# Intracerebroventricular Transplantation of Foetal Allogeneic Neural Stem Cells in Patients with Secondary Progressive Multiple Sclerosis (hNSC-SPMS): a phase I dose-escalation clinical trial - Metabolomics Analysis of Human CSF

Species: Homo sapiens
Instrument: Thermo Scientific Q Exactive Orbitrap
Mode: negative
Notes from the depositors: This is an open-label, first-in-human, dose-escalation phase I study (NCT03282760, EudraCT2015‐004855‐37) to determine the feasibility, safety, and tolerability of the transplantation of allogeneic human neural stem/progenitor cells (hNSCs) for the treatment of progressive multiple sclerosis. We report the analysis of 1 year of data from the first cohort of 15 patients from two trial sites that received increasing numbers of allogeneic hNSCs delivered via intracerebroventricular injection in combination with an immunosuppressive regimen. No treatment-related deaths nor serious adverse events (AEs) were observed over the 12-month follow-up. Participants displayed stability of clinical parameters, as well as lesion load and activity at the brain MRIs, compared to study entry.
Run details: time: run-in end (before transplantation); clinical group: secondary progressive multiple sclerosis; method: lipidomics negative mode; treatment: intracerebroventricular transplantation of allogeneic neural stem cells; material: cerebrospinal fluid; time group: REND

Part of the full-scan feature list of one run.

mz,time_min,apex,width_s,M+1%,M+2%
476.2275,1.63,8.2e3,4,-,-
180.8587,1.63,6.8e3,4,-,-
192.0771,1.64,1.3e4,28,-,-
154.0612,1.64,7.5e3,4,-,-
391.2859,1.65,1.1e4,6,-,-
215.1401,1.65,9.4e3,3,-,-
199.0974,1.65,8.5e3,4,-,-
210.1326,1.65,8.1e3,2,-,-
206.1181,1.65,7.9e3,6,-,-
671.0999,1.66,1.1e4,6,-,-
524.1354,1.66,1.0e4,3,-,-
277.1669,1.66,8.3e3,7,-,-
169.0162,1.66,7.1e3,3,-,-
466.1116,1.67,1.2e4,6,-,-
259.1211,1.67,1.1e4,16,-,-
218.1295,1.67,1.0e4,12,-,-
292.1671,1.67,8.6e3,9,-,-
245.1405,1.67,8.6e3,3,-,-
274.1565,1.68,1.1e4,12,-,-
226.1560,1.68,9.3e3,8,-,-
395.0690,1.68,4.6e4,5,42,24
222.6834,1.68,2.4e4,3,-,-
173.0244,1.68,2.2e4,4,-,-
313.6576,1.68,2.0e4,2,-,-
297.5822,1.68,1.7e4,2,-,-
349.0555,1.68,1.6e4,5,-,-
185.0814,1.68,1.0e4,19,-,-
252.1606,1.68,8.4e3,9,-,-
217.0982,1.68,8.4e3,3,-,-
215.1286,1.68,8.3e3,6,-,-
231.1431,1.68,8.0e3,4,-,-
367.2129,1.69,1.9e4,4,-,-
187.0869,1.69,1.4e4,29,-,-
247.1450,1.69,1.1e4,7,-,-
301.0482,1.69,1.0e4,4,-,-
183.1383,1.69,9.5e3,13,-,-
285.0268,1.69,9.4e3,26,-,-
154.0499,1.70,1.7e4,42,-,-
179.0560,1.70,1.1e4,18,-,-
202.1442,1.70,1.1e4,9,-,-
375.1816,1.70,9.7e3,13,-,-
306.1824,1.70,9.6e3,4,-,-
184.1084,1.70,9.1e3,10,-,-
197.1176,1.70,8.5e3,5,-,-
176.9802,1.70,8.2e3,6,-,-
166.0613,1.70,8.0e3,7,-,-
237.1609,1.70,7.7e3,6,-,-
279.1639,1.70,7.6e3,7,-,-
227.1399,1.71,1.6e4,32,-,-
234.1580,1.71,1.3e4,7,-,-
244.1555,1.71,1.0e4,8,-,-
249.1241,1.71,1.0e4,12,-,-
179.1012,1.71,9.4e3,5,-,-
351.1197,1.71,9.1e3,4,-,-
303.0227,1.71,8.9e3,2,-,-
245.1295,1.71,8.1e3,8,-,-
243.0357,1.71,8.0e3,4,-,-
237.1359,1.71,7.9e3,6,-,-
449.1740,1.72,2.0e4,4,-,-
218.0933,1.72,1.1e4,25,-,-
126.0548,1.72,1.1e4,28,-,-
284.0305,1.72,1.0e4,9,-,-
315.1923,1.72,9.8e3,3,-,-
146.0236,1.72,9.2e3,10,-,-
217.0753,1.72,8.3e3,7,-,-
264.9520,1.72,8.2e3,6,-,-
313.2383,1.72,8.1e3,4,-,-
224.1480,1.72,7.5e3,3,-,-
240.1353,1.73,9.0e3,9,-,-
201.0614,1.73,2.9e4,44,-,-
526.2527,1.73,2.1e4,14,-,-
237.0438,1.73,1.4e4,15,-,-
222.9347,1.73,9.3e3,9,-,-
270.1545,1.73,7.8e3,6,-,-
395.2441,1.74,4.4e4,4,-,-
353.2003,1.74,1.5e4,5,-,-
524.1119,1.74,1.2e4,11,-,-
247.1702,1.74,1.1e4,2,-,-
194.0817,1.75,1.2e4,27,-,-
225.1494,1.75,1.2e4,21,-,-
162.0187,1.75,8.5e3,16,-,-
237.1609,1.75,6.9e3,3,-,-
223.1083,1.76,1.8e4,27,-,-
257.1509,1.76,1.5e4,17,-,-
228.9658,1.76,1.0e4,4,-,-
351.0162,1.76,1.0e4,10,-,-
320.1980,1.76,1.0e4,16,-,-
376.0249,1.76,1.0e4,10,-,-
187.0971,1.76,9.7e3,12,-,-
136.0504,1.76,9.7e3,12,-,-
139.0502,1.76,9.6e3,13,-,-
140.0818,1.76,9.4e3,14,-,-
209.0303,1.77,7.9e4,6,-,-
381.0715,1.77,5.9e4,5,34,33
286.0645,1.77,3.3e4,6,-,-
287.0622,1.77,2.9e4,6,-,-
177.0779,1.77,2.4e4,7,-,-
144.0556,1.77,9.8e3,12,-,-
238.6714,1.77,2.3e4,5,-,-
168.0188,1.77,1.8e4,5,-,-
265.1559,1.77,1.8e4,28,-,-
169.0161,1.77,1.2e4,5,-,-
466.1117,1.77,1.2e4,5,-,-
243.0601,1.77,1.1e4,8,-,-
211.1701,1.77,1.1e4,11,-,-
367.0556,1.77,8.8e3,2,-,-
143.0814,1.77,8.4e3,5,-,-
229.1092,1.78,1.6e4,31,-,-
719.3445,1.78,1.0e4,5,-,-
237.1359,1.79,9.6e3,3,-,-
160.0970,1.79,9.4e3,10,-,-
139.0753,1.79,8.4e3,3,-,-
184.0094,1.79,7.4e3,5,-,-
299.6214,1.79,7.2e3,4,-,-
581.1040,1.80,1.2e4,5,-,-
247.1200,1.80,8.3e3,11,-,-
701.3334,1.80,8.3e3,5,-,-
184.1166,1.80,8.0e3,3,-,-
252.1716,1.80,6.9e3,3,-,-
191.1072,1.80,1.0e4,4,-,-
146.0237,1.80,9.4e3,9,-,-
301.1671,1.80,9.3e3,6,-,-
277.1671,1.80,8.0e3,9,-,-
172.1415,1.80,7.9e3,4,-,-
313.6575,1.80,7.7e3,3,-,-
158.1257,1.80,7.7e3,3,-,-
234.0956,1.81,1.8e4,6,-,-
283.1557,1.81,1.6e4,4,-,-
195.0770,1.81,1.1e4,14,-,-
171.0664,1.81,1.0e4,8,-,-
377.0040,1.82,5.2e4,5,33,22
266.1515,1.82,2.0e4,26,-,-
278.1513,1.82,1.1e4,9,-,-
304.9647,1.83,1.2e4,3,-,-
142.0191,1.83,9.5e3,9,-,-
445.2000,1.83,1.4e4,5,-,-
226.1196,1.83,1.1e4,27,-,-
263.1402,1.83,1.1e4,19,-,-
214.0982,1.83,9.8e3,20,-,-
243.1966,1.83,9.0e3,8,-,-
265.1481,1.84,7.9e4,14,-,-
524.1359,1.84,1.1e4,14,-,-
276.1718,1.84,9.7e3,12,-,-
159.1017,1.84,9.0e3,18,-,-
187.1333,1.84,8.5e3,9,-,-
306.1822,1.85,6.9e3,6,-,-
429.3011,1.85,5.3e4,5,32,-
327.1927,1.85,1.4e4,28,-,-
159.0554,1.85,1.0e4,8,-,-
305.2160,1.86,1.4e4,7,-,-
295.2283,1.86,1.1e4,16,-,-
130.0862,1.86,7.1e3,2,-,-
278.1880,1.87,1.2e4,20,-,-
308.1621,1.87,1.1e4,10,-,-
327.1808,1.87,9.6e3,4,-,-
189.0775,1.87,8.5e3,8,-,-
302.0055,1.88,1.7e4,7,-,-
283.1920,1.88,8.8e3,4,-,-
173.0815,1.88,7.5e3,6,-,-
184.0095,1.88,7.4e3,2,-,-
301.0059,1.88,8.1e4,7,-,-
228.9660,1.88,1.5e4,7,-,-
303.0029,1.88,1.3e4,7,-,-
219.1249,1.88,1.1e4,5,-,-
197.1177,1.88,8.9e3,5,-,-
302.0231,1.89,1.6e4,20,-,-
248.0799,1.89,8.2e3,5,-,-
268.1667,1.89,8.2e3,3,-,-
159.9779,1.89,7.0e3,3,-,-
277.1844,1.90,6.5e4,16,-,-
333.2285,1.90,1.2e4,5,-,-
247.1450,1.90,9.3e3,10,-,-
231.0902,1.90,7.6e3,3,-,-
185.1288,1.90,7.4e3,3,-,-
241.1558,1.90,2.2e4,42,-,-
498.0936,1.90,1.5e4,32,-,-
242.0385,1.90,1.0e4,6,-,-
299.1498,1.90,9.2e3,4,-,-
243.1351,1.90,8.7e3,5,-,-
206.9961,1.90,7.6e3,3,-,-
139.0753,1.90,7.1e3,5,-,-
240.1606,1.91,1.1e4,22,-,-
237.1357,1.91,1.1e4,5,-,-
169.0610,1.91,1.0e4,14,-,-
374.1004,1.91,1.0e4,5,-,-
227.0290,1.91,9.3e3,3,-,-
198.0766,1.91,9.1e3,18,-,-
405.2861,1.91,8.9e3,8,-,-
223.3760,1.92,3.8e4,2,-,-
313.6574,1.92,2.7e4,2,-,-
297.5818,1.92,1.7e4,8,-,-
222.6834,1.92,1.4e4,9,-,-
270.2523,1.92,1.1e4,26,-,-
249.1244,1.92,1.0e4,12,-,-
581.1044,1.92,9.9e3,3,-,-
134.0599,1.92,9.6e3,8,-,-
282.1826,1.92,9.2e3,8,-,-
222.1135,1.92,8.5e3,5,-,-
527.0205,1.92,8.0e3,2,-,-
171.0767,1.92,7.5e3,7,-,-
222.6786,1.92,2.5e4,5,-,-
312.4980,1.92,1.6e4,3,-,-
489.2495,1.92,1.1e4,8,-,-
226.1082,1.92,1.1e4,6,-,-
239.2013,1.92,1.0e4,24,-,-
284.9913,1.92,1.0e4,7,-,-
213.1131,1.92,8.0e3,5,-,-
217.0754,1.93,8.8e3,10,-,-
239.0233,1.94,2.6e4,11,-,-
237.9927,1.94,1.1e4,12,-,-
212.1036,1.94,2.1e4,44,-,-
287.1516,1.94,1.0e4,3,-,-
596.1219,1.94,7.9e3,5,-,-
391.0196,1.95,1.7e4,2,-,-
238.8918,1.96,1.3e4,27,-,-
243.9531,1.96,1.2e4,10,-,-
466.1111,1.96,1.0e4,6,-,-
194.9811,1.96,9.8e3,4,-,-
340.2036,1.97,3.0e4,6,-,-
409.2361,1.97,2.0e4,2,-,-
185.0815,1.97,1.1e4,8,-,-
351.0160,1.97,1.1e4,5,-,-
217.0981,1.97,9.9e3,13,-,-
211.0635,1.98,4.5e4,4,-,-
164.8173,1.98,3.2e4,1,-,-
148.8174,1.98,2.6e4,3,-,-
187.0970,1.98,1.0e4,4,-,-
423.0740,1.98,9.1e4,4,24,-
168.0363,1.98,6.4e4,4,-,-
152.9671,1.98,4.9e4,4,-,-
247.0439,1.98,4.9e4,3,-,-
469.0876,1.98,4.6e4,4,-,-
247.0313,1.98,3.2e4,3,-,-
225.0616,1.98,3.1e4,4,-,-
147.0292,1.98,2.3e4,4,-,-
153.0022,1.98,1.9e4,5,-,-
133.9848,1.98,1.7e4,3,-,-
280.1668,1.98,1.6e4,40,-,-
168.0435,1.98,1.6e4,2,-,-
169.0861,1.98,1.3e4,28,-,-
168.0189,1.98,1.2e4,4,-,-
129.0545,1.98,9.5e3,3,-,-
137.0264,1.99,3.5e4,7,-,-
309.1745,1.99,2.8e4,6,-,-
281.0159,1.99,2.6e4,5,-,-
186.1129,1.99,2.5e4,56,-,-
433.0301,1.99,2.2e4,9,-,-
179.0193,1.99,1.6e4,6,-,-
388.0971,1.99,1.6e4,3,-,-
142.0498,1.99,1.1e4,4,-,-
317.0714,2.00,8.2e4,6,-,-
429.0466,2.00,8.2e4,3,-,-
301.0408,2.00,7.9e4,4,-,-
319.0334,2.00,7.7e4,3,-,-
159.9456,2.00,7.4e4,6,-,-
226.9866,2.00,6.2e4,4,-,-
505.0518,2.00,5.5e4,3,50,38
179.9052,2.00,5.2e4,6,-,-
522.0838,2.00,4.8e4,3,-,-
396.0696,2.00,4.8e4,4,-,-
434.0669,2.00,4.5e4,5,-,-
244.9974,2.00,4.3e4,4,-,-
523.0803,2.00,4.2e4,3,-,-
173.0242,2.00,4.2e4,3,-,-
457.0644,2.00,4.0e4,3,-,-
471.0662,2.00,3.7e4,4,-,-
271.2282,2.00,3.6e4,41,-,-
479.1084,2.00,3.6e4,5,-,-
208.9755,2.00,2.7e4,3,-,-
602.3465,2.00,2.6e4,3,-,-
287.0447,2.00,2.4e4,3,-,-
158.8586,2.00,2.0e4,6,-,-
507.1392,2.00,1.8e4,5,-,-
488.1087,2.00,1.8e4,4,-,-
493.1240,2.00,1.7e4,3,-,-
344.9992,2.00,1.5e4,10,-,-
420.0508,2.00,1.4e4,3,-,-
144.1019,2.00,1.4e4,39,-,-
377.0393,2.00,1.4e4,8,-,-
193.1088,2.00,1.1e4,15,-,-
127.0000,2.00,9.6e3,4,-,-
318.0361,2.01,8.4e4,3,-,-
316.0575,2.01,5.5e4,6,-,-
578.3465,2.01,5.0e4,3,25,-
367.2127,2.01,3.8e4,5,-,-
304.9647,2.01,2.7e4,4,-,-
221.1544,2.01,2.4e4,6,-,-
397.0663,2.01,2.4e4,5,-,-
279.1638,2.01,1.9e4,6,-,-
252.1354,2.01,1.7e4,3,-,-
156.1020,2.01,1.6e4,26,-,-
241.1193,2.01,1.6e4,23,-,-
149.0596,2.01,1.6e4,7,-,-
361.0810,2.01,1.1e4,4,-,-
178.5033,2.01,1.1e4,3,-,-
202.1443,2.01,9.6e3,7,-,-
596.1008,2.02,1.5e4,9,-,-
278.1511,2.02,1.5e4,12,-,-
253.0752,2.02,1.3e4,30,-,-
351.0523,2.02,1.1e4,12,-,-
305.0230,2.02,1.1e4,8,-,-
140.0818,2.02,1.1e4,4,-,-
235.1088,2.02,9.3e3,13,-,-
206.1626,2.03,3.1e4,5,-,-
389.8784,2.03,2.2e4,6,-,-
264.9832,2.03,1.8e4,5,-,-
388.2716,2.03,1.4e4,5,-,-
156.9800,2.03,1.4e4,21,-,-
208.0974,2.03,1.1e4,31,-,-
353.2004,2.03,1.9e4,6,-,-
349.0555,2.04,1.9e4,15,-,-
263.1403,2.04,1.2e4,12,-,-
168.0770,2.04,1.0e4,9,-,-
306.1825,2.04,1.0e4,4,-,-
291.2004,2.05,5.6e4,9,-,-
524.1355,2.05,1.5e4,10,-,-
238.8917,2.05,1.2e4,8,-,-
313.2383,2.05,1.1e4,6,-,-
202.1079,2.05,1.1e4,7,-,-
312.4976,2.05,1.3e4,3,-,-
264.1355,2.05,1.2e4,12,-,-
519.2962,2.05,1.1e4,5,-,-
227.0284,2.06,1.3e4,4,-,-
310.1778,2.06,1.3e4,8,-,-
180.1135,2.06,1.2e4,8,-,-
288.1818,2.06,1.1e4,8,-,-
135.0471,2.06,4.7e4,3,-,-
245.1507,2.06,1.5e4,6,-,-
251.1402,2.06,1.5e4,9,-,-
308.1620,2.06,1.2e4,6,-,-
701.3332,2.06,1.2e4,5,-,-
231.1431,2.06,1.1e4,25,-,-
183.1383,2.06,9.8e3,7,-,-
315.0218,2.07,1.6e4,8,-,-
131.0603,2.07,1.4e4,9,-,-
247.1703,2.07,1.4e4,5,-,-
203.0933,2.07,1.2e4,10,-,-
187.0871,2.07,1.2e4,14,-,-
179.0558,2.07,1.1e4,4,-,-
219.0071,2.07,1.1e4,6,-,-
145.0761,2.07,9.7e3,7,-,-
351.0159,2.07,9.2e3,4,-,-
129.0545,2.07,8.8e3,5,-,-
267.1355,2.08,1.4e4,40,-,-
240.1605,2.08,1.2e4,7,-,-
211.1700,2.08,9.1e3,4,-,-
239.2015,2.09,1.6e4,13,-,-
301.1667,2.09,1.6e4,4,-,-
179.0931,2.09,1.6e4,8,-,-
223.1085,2.09,1.4e4,10,-,-
329.0735,2.09,1.2e4,5,-,-
202.1443,2.09,1.1e4,5,-,-
417.1920,2.09,1.0e4,3,-,-
236.1042,2.09,8.1e3,3,-,-
277.2176,2.10,1.7e4,3,-,-
344.9992,2.10,1.4e4,8,-,-
222.9767,2.10,1.4e4,29,-,-
311.0631,2.10,1.4e4,34,-,-
244.1554,2.10,1.4e4,23,-,-
466.1113,2.10,1.3e4,8,-,-
596.1017,2.10,1.1e4,3,-,-
602.0582,2.10,1.0e4,2,-,-
474.2216,2.10,9.5e3,6,-,-
480.3094,2.11,1.8e4,6,-,-
375.1812,2.11,1.5e4,13,-,-
156.1020,2.11,1.4e4,8,-,-
196.1086,2.11,1.3e4,11,-,-
473.2829,2.12,2.2e4,3,-,-
259.1196,2.12,2.1e4,9,-,-
295.2283,2.12,1.4e4,8,-,-
146.0713,2.12,1.1e4,9,-,-
293.1797,2.13,4.1e4,6,-,-
172.9934,2.13,9.9e3,3,-,-
327.0943,2.14,1.6e4,5,-,-
195.0771,2.14,8.5e3,4,-,-
272.1507,2.15,1.3e4,5,-,-
600.1099,2.15,1.3e4,3,-,-
215.0930,2.15,1.2e4,3,-,-
179.0558,2.15,1.1e4,4,-,-
294.1827,2.15,1.5e4,24,-,-
467.3739,2.15,1.4e4,2,-,-
149.0597,2.15,1.3e4,3,-,-
573.0910,2.15,1.2e4,2,-,-
299.2591,2.16,7.3e4,27,-,-
580.3620,2.16,4.1e4,8,-,-
254.2206,2.17,3.2e4,7,-,-
567.2965,2.17,1.1e4,6,-,-
327.2334,2.18,3.7e4,3,-,-
134.0600,2.18,1.1e4,4,-,-
194.9811,2.18,8.9e3,3,-,-
439.0685,2.18,3.9e4,2,-,-
635.0372,2.18,2.6e4,4,-,-
425.0702,2.18,2.3e4,5,-,-
333.1383,2.18,2.3e4,8,-,-
253.0753,2.18,1.7e4,2,-,-
375.1812,2.18,1.5e4,2,-,-
525.0410,2.18,1.3e4,6,-,-
289.1666,2.18,1.3e4,6,-,-
331.0527,2.19,5.0e4,4,-,-
313.0431,2.19,3.4e4,2,-,-
